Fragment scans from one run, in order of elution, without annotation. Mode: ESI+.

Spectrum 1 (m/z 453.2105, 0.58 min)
MAJOR, >20%: 453.2091 / 451.2149 | MINOR, <20%: 426.5174 / 394.2175 / 393.2091 / 390.1862 / 307.0710 / 187.9188 / 147.1149

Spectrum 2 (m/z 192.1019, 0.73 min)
MAJOR, >20%: 192.1035 / 150.0916 | MINOR, <20%: 177.1083 / 169.0441 / 152.0805 / 151.0518 / 149.0794 / 135.0635 / 133.0651 / 119.0457

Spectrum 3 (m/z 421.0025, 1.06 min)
MAJOR, >20%: 421.0016 / 419.0026 | MINOR, <20%: 419.2287 / 419.1187 / 397.2039 / 397.0887 / 379.0868 / 367.8756 / 358.8313 / 355.1129 / 353.1882 / 336.3120 / 332.1607 / 319.0749 / 305.9721 / 303.1003 / 291.0446 / 282.8439 / 272.9870 / 254.1538 / 250.0168 / 240.0006 / 232.1121 / 221.0201 / 220.0560 / 209.1120 / 208.0072 / 203.0082 / 191.0279 / 184.0764 / 171.0013 / 167.0131 / 166.0096 / 159.0089 / 128.9627 / 95.0856

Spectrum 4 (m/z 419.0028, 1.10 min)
MAJOR, >20%: 419.0029 / 238.9829 | MINOR, <20%: 417.1529 / 403.1786 / 395.0899 / 393.0518 / 377.2581 / 376.2232 / 361.0853 / 348.1684 / 337.1967 / 334.1508 / 333.0829 / 322.7570 / 311.2943 / 309.0089 / 303.8488 / 289.0193 / 282.0019 / 265.2642 / 256.0857 / 255.1143 / 223.0163 / 221.0174 / 210.0195 / 209.0102 / 200.0008 / 192.0060 / 189.9865 / 173.1136 / 166.0065 / 154.9306 / 151.8718 / 140.9846 / 134.9945 / 128.0707

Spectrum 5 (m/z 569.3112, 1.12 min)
MAJOR, >20%: 569.3124 | MINOR, <20%: 567.3773 / 567.2931 / 566.1785 / 491.9669 / 477.9947 / 472.2652 / 438.2461 / 429.1689 / 421.2162 / 413.1287 / 389.3298 / 388.9651 / 377.1752 / 375.8361 / 373.1443 / 372.9204 / 370.8967 / 357.2240 / 342.1586 / 341.0288 / 326.9558 / 257.2440 / 252.0081 / 250.9247 / 248.0879 / 215.0646 / 214.8972 / 214.0956 / 205.0360 / 192.0617 / 174.9823 / 147.1186 / 134.0856 / 128.9917 / 89.0595

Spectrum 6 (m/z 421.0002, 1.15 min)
MAJOR, >20%: 421.0015 / 419.0052 | MINOR, <20%: 419.2085 / 403.2107 / 397.0939 / 395.9615 / 387.4777 / 380.0945 / 378.0884 / 366.0187 / 354.1780 / 349.2381 / 339.1757 / 312.8568 / 296.0272 / 283.1008 / 262.8374 / 262.0382 / 261.0927 / 258.9956 / 240.9817 / 239.1461 / 238.9864 / 237.9718 / 235.0176 / 223.0191 / 222.0240 / 221.0400 / 219.0188 / 213.0343 / 210.0491 / 203.0361 / 198.0139 / 168.0957 / 107.0477

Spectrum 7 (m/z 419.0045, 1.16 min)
MAJOR, >20%: 419.0029 / 375.8488 / 221.0138 / 172.9852 | MINOR, <20%: 402.2128 / 395.0929 / 384.8916 / 370.8094 / 363.8486 / 334.0865 / 308.9953 / 300.0145 / 292.9531 / 292.9054 / 286.9608 / 273.0023 / 240.9829 / 238.9764 / 237.9106 / 226.0996 / 223.9971 / 222.0172 / 215.0391 / 210.0245 / 208.0052 / 201.0002 / 199.0898 / 199.0265 / 195.0299 / 185.0648 / 147.0798 / 145.9898 / 139.0454 / 123.0016 / 102.9935 / 83.0855

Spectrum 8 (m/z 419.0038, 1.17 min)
MAJOR, >20%: 419.0034 / 309.0000 / 221.0158 | MINOR, <20%: 417.2155 / 411.1160 / 409.1878 / 408.0605 / 403.0851 / 359.0551 / 344.1028 / 333.1982 / 307.1354 / 245.9597 / 241.0428 / 236.9792 / 227.2060 / 204.0921 / 201.9914 / 200.9861 / 182.9973 / 179.9997 / 177.1731 / 171.1395 / 166.0541 / 162.0519 / 149.0221 / 148.0136 / 145.0486 / 139.9785 / 139.1183 / 133.1011 / 130.0659 / 129.0591 / 117.0119 / 95.0511 / 82.0353

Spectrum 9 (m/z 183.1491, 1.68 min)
MAJOR, >20%: 183.1474 / 159.9681 / 156.1380 / 141.9587 / 131.9740 / 113.9631 / 97.9676 | MINOR, <20%: 163.9401 / 161.0996 / 158.9095 / 145.9317 / 136.0792 / 128.9387 / 118.9439 / 115.9794 / 90.9477 / 74.9527

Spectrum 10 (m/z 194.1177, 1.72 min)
MAJOR, >20%: 194.1192 / 162.0435 / 84.9585 | MINOR, <20%: 192.0849 / 167.0168 / 160.1021 / 151.9513 / 138.1246 / 124.0779 / 113.9659 / 100.0745 / 89.0591

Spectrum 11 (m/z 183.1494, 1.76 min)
MAJOR, >20%: 183.1470 / 177.9795 / 159.9675 / 156.1391 / 141.9590 / 131.9737 / 113.9637 | MINOR, <20%: 172.9668 / 157.1422 / 149.9839 / 148.9915 / 124.0740 / 118.9489 / 97.9697 / 91.0341 / 85.0664

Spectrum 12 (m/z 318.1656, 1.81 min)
MAJOR, >20%: 318.1682 / 253.0642 / 248.1171 / 221.9092 / 129.0533 / 127.0376 / 89.0588 | MINOR, <20%: 302.1365 / 294.0565 / 285.8930 / 257.0514 / 246.1349 / 242.8855 / 242.1357 / 208.8746 / 203.1233 / 199.0835 / 175.0941 / 174.0876 / 163.1102 / 133.1007 / 90.0614 / 81.0704

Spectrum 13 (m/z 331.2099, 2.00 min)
MAJOR, >20%: 331.2081 | MINOR, <20%: 329.7051 / 329.2063 / 313.2032 / 304.0252 / 296.8381 / 292.7798 / 286.8920 / 282.8811 / 277.8449 / 263.1199 / 263.0597 / 245.0754 / 226.8578 / 217.0970 / 215.9419 / 211.0075 / 201.0803 / 199.0259 / 189.0542 / 185.0957 / 137.1330 / 130.0636 / 123.0421 / 117.0690

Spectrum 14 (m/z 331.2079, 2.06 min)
MAJOR, >20%: 331.2093 | MINOR, <20%: 329.2103 / 327.8512 / 315.1248 / 306.9026 / 305.8542 / 282.8792 / 280.8968 / 276.9175 / 265.0151 / 261.0035 / 249.0394 / 239.1434 / 229.0930 / 228.0463 / 227.2030 / 211.1297 / 193.0077 / 190.8685 / 187.1132 / 177.1073 / 151.1092 / 144.0760 / 133.0856 / 130.0662 / 83.9754

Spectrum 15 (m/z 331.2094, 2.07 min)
MAJOR, >20%: 331.2113 | MINOR, <20%: 329.1539 / 290.9576 / 289.0469 / 279.9928 / 275.1349 / 274.0536 / 257.0193 / 256.0775 / 253.8803 / 246.0955 / 241.0899 / 234.8458 / 228.8757 / 225.9822 / 214.0014 / 213.1197 / 201.8602 / 198.0303 / 188.1080 / 179.9877 / 168.9922 / 151.1126 / 149.0592 / 144.0838 / 133.0834 / 129.0099 / 121.1027 / 105.0359 / 89.0575 / 88.0793

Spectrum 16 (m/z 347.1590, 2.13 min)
MAJOR, >20%: 347.1599 | MINOR, <20%: 345.1933 / 341.9155 / 327.8600 / 303.0800 / 295.8157 / 287.1125 / 275.9116 / 274.8640 / 239.0309 / 235.0947 / 233.0617 / 229.0609 / 228.9462 / 211.1103 / 210.9117 / 207.8811 / 207.0579 / 205.0211 / 204.0665 / 202.9974 / 184.0999 / 176.1049 / 173.0679 / 168.9264 / 149.1337 / 134.9722 / 130.0254 / 126.0906 / 107.0457 / 91.0766 / 91.0554 / 90.0608 / 89.0606

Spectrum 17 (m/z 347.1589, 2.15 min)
MAJOR, >20%: 347.1611 / 345.1866 | MINOR, <20%: 337.6761 / 337.1767 / 337.0785 / 329.1937 / 319.0818 / 319.0396 / 293.0637 / 277.9768 / 259.8229 / 242.0205 / 236.8022 / 216.0436 / 205.9501 / 182.0892 / 177.1122 / 167.0318 / 160.0470 / 138.0355 / 131.0852 / 116.9619 / 79.0559

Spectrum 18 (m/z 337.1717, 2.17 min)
MAJOR, >20%: 335.1699 / 332.8669 / 293.0331 / 283.1745 / 266.9059 / 260.1262 / 251.0791 / 243.1238 / 234.0530 / 208.0041 / 205.0960 / 189.0357 / 188.1034 / 186.0882 / 183.0744 / 177.1088 / 177.0009 / 174.0902 / 170.9826 / 170.0587 / 166.0909 / 163.0298 / 161.0645 / 159.0310 / 152.0721 / 150.0881 / 148.0796 / 136.0750 / 133.0854 / 125.0651 / 122.1012 / 119.0847 / 102.0585 / 98.0663 / 89.0579 / 79.0525

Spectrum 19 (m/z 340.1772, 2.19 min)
MAJOR, >20%: 340.1778 | MINOR, <20%: 338.2404 / 338.1649 / 332.8713 / 318.1265 / 316.3822 / 316.1182 / 313.1629 / 306.8706 / 252.0833 / 245.2286 / 243.1152 / 233.1237 / 214.9299 / 208.1902 / 207.2098 / 197.9551 / 191.0364 / 177.1198 / 161.1188 / 159.9621 / 158.1178 / 158.0765 / 158.0019 / 145.9632 / 137.0771 / 133.0782 / 132.0770 / 130.0632 / 129.0587 / 127.0389 / 124.0863 / 111.0738 / 107.0692 / 99.0449 / 84.9592

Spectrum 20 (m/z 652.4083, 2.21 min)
MAJOR, >20%: 652.4045 / 636.3950 / 635.3863 / 177.1126 / 133.0860 / 89.0589 | MINOR, <20%: 638.3784 / 637.3954 / 635.3243 / 591.3488 / 573.3338 / 529.3272 / 497.1370 / 494.1549 / 477.7543 / 446.6895 / 415.2664 / 384.9554 / 371.1941 / 355.1873 / 353.2182 / 285.1068 / 269.1918 / 246.0997 / 238.0179 / 230.9596 / 223.1662 / 175.1008 / 164.0746 / 157.0841 / 144.0785 / 127.0414 / 123.0676 / 103.0401 / 90.0646 / 87.0429

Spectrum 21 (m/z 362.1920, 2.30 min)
MAJOR, >20%: 362.1923 | MINOR, <20%: 360.2151 / 360.1868 / 360.1107 / 359.6779 / 335.0571 / 314.1472 / 293.1200 / 283.0694 / 270.0825 / 262.1006 / 251.0734 / 238.8785 / 225.0623 / 218.1045 / 217.1344 / 215.1212 / 206.9050 / 194.1465 / 177.1128 / 175.0954 / 174.0587 / 163.1466 / 158.9697 / 144.0768 / 135.1180 / 133.0869 / 126.0302 / 107.0724 / 103.0370 / 90.0622 / 89.0580 / 86.0992 / 80.0523

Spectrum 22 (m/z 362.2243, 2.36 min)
MAJOR, >20%: 133.0856 / 89.0602 / 80.0563 | MINOR, <20%: 344.1587 / 331.1633 / 323.2252 / 307.1823 / 289.1580 / 276.1373 / 245.1057 / 219.0956 / 213.0413 / 212.1302 / 194.0279 / 187.1149 / 180.0949 / 177.1104 / 177.0939 / 164.1042 / 159.1075 / 155.0991 / 151.1014 / 149.0275 / 146.0900 / 124.0792 / 111.0756 / 102.0685 / 90.0614

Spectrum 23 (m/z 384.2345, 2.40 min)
MAJOR, >20%: 177.1127 / 133.0850 / 124.0817 / 102.0669 / 89.0593 | MINOR, <20%: 382.1938 / 363.3403 / 305.1741 / 296.8804 / 268.8419 / 266.0739 / 250.1558 / 239.1499 / 230.1078 / 224.1699 / 193.0564 / 175.0943 / 168.1095 / 167.0967 / 165.0781 / 164.1044 / 158.0759 / 155.0964 / 146.0956 / 143.0857 / 132.0990 / 125.0876 / 123.0781 / 113.0622 / 112.0727 / 111.0722 / 104.9838 / 99.0799 / 83.0506 / 81.0347 / 80.0548

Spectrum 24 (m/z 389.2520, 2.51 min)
MAJOR, >20%: 389.2511 / 387.2512 | MINOR, <20%: 371.3293 / 370.2643 / 335.9211 / 331.2355 / 324.2312 / 308.0645 / 283.0961 / 274.1655 / 270.1815 / 263.1381 / 256.1602 / 243.9612 / 237.1077 / 224.1907 / 218.9947 / 182.0592 / 176.1417 / 174.0585 / 169.1242 / 166.9471 / 166.0861 / 162.0561 / 149.0233 / 136.0537 / 129.0569 / 123.0790 / 118.0889 / 112.0754 / 101.0583 / 99.0423 / 89.0638 / 86.0971 / 83.0828 / 80.0622

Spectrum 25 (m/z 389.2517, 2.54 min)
MAJOR, >20%: 389.2512 / 387.2599 | MINOR, <20%: 370.2399 / 271.1809 / 270.1822 / 256.1646 / 231.1704 / 212.1436 / 118.0848 / 86.0963

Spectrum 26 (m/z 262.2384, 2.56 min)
MAJOR, >20%: 262.2397 / 200.1996 | MINOR, <20%: 237.1197 / 218.9936 / 206.0959 / 201.2026 / 199.1863 / 189.0556 / 164.9839 / 156.1733 / 142.0641 / 138.0961 / 135.1156 / 107.0829 / 102.0933 / 95.0527 / 88.0767

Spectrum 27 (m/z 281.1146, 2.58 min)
MAJOR, >20%: 281.1176 / 161.0613 / 133.0669 / 107.0479 / 81.0718 | MINOR, <20%: 279.1123 / 279.0474 / 263.1079 / 262.1344 / 262.1004 / 261.0948 / 259.0866 / 221.0740 / 207.0937 / 205.0865 / 201.1176 / 201.0555 / 196.0810 / 195.1177 / 187.0709 / 160.0851 / 159.0826 / 159.0442 / 149.1184 / 149.0234 / 145.0707 / 139.0933 / 124.0904 / 119.0900 / 97.1007 / 79.0553

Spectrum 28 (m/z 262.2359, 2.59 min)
MAJOR, >20%: 262.2361 | MINOR, <20%: 245.2525 / 233.8260 / 233.7309 / 217.1420 / 207.0539 / 203.0610 / 201.1357 / 200.1987 / 192.0916 / 141.0877 / 136.9825 / 88.0770

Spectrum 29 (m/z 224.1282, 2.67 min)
MAJOR, >20%: 224.1301 | MINOR, <20%: 205.1194 / 196.0912 / 150.0896 / 149.1289 / 145.0163 / 136.0376 / 121.0608 / 107.0477 / 87.0450 / 85.0275

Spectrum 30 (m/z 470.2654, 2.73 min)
MAJOR, >20%: 470.2662 / 345.1779 | MINOR, <20%: 468.2447 / 346.1876 / 344.1696 / 343.1610 / 286.1630 / 285.1552 / 272.1523 / 271.1443 / 269.1303 / 227.1496 / 226.1486 / 225.1423 / 224.1303 / 212.1336 / 211.1243 / 197.1080 / 196.1032 / 194.0841 / 182.0963 / 181.0742 / 180.1013 / 178.0817 / 177.1152 / 167.0897 / 166.0866 / 160.0775 / 152.0690 / 150.0883 / 133.0836 / 131.0861 / 126.0921 / 115.0557 / 102.0675 / 89.0589

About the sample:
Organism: Homo sapiens
Mass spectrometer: maXis
Preparation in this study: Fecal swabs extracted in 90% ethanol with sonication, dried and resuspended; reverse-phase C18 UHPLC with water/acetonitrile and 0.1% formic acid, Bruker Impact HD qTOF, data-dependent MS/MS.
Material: feces (swab extract)
Extract: 90% ethanol
Data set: AMG 500 09202016
Keywords: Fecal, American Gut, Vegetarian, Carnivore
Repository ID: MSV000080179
